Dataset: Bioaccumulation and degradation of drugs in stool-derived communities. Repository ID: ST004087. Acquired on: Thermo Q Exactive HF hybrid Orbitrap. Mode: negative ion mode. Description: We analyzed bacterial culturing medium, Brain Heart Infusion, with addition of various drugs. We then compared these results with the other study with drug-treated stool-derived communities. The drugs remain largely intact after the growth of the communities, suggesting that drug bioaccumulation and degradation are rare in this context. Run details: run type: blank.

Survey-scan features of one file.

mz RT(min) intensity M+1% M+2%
112.962 2.49 2.7e5 - -
403.879 2.49 1.2e5 - -
196.902 2.49 1.0e5 - -
275.880 2.49 9.1e4 - -
192.911 2.49 8.6e4 - -
259.909 2.49 5.0e4 - -
171.946 2.49 4.7e4 - -
144.926 2.49 3.4e4 - -
486.802 2.49 3.4e4 - -
68.984 2.49 3.1e4 - -
135.894 2.49 2.8e4 - -
233.008 2.49 2.6e4 - -
256.900 2.49 2.5e4 - -
158.045 2.49 2.2e4 - -
239.903 2.50 2.4e5 - -
142.981 2.50 2.3e5 - -
88.987 2.50 8.8e4 - -
256.921 2.50 5.5e4 - -
238.870 2.50 5.5e4 - -
264.882 2.50 5.1e4 - -
406.847 2.50 4.9e4 - -
408.858 2.50 4.8e4 - -
240.871 2.50 4.8e4 - -
220.959 2.50 3.6e4 - -
156.975 2.50 3.5e4 - -
86.024 2.50 3.2e4 - -
61.997 2.50 3.0e4 - -
308.933 2.50 3.0e4 - -
296.941 2.50 2.8e4 - -
157.011 2.50 2.7e4 - -
127.014 2.50 2.6e4 - -
318.872 2.50 2.1e4 - -
275.888 2.51 1.3e5 - -
210.969 2.51 1.0e5 - -
316.875 2.51 6.3e4 - -
224.908 2.51 5.6e4 - -
185.006 2.51 5.0e4 - -
219.963 2.51 3.6e4 - -
130.039 2.51 3.0e4 - -
123.019 2.51 2.8e4 - -
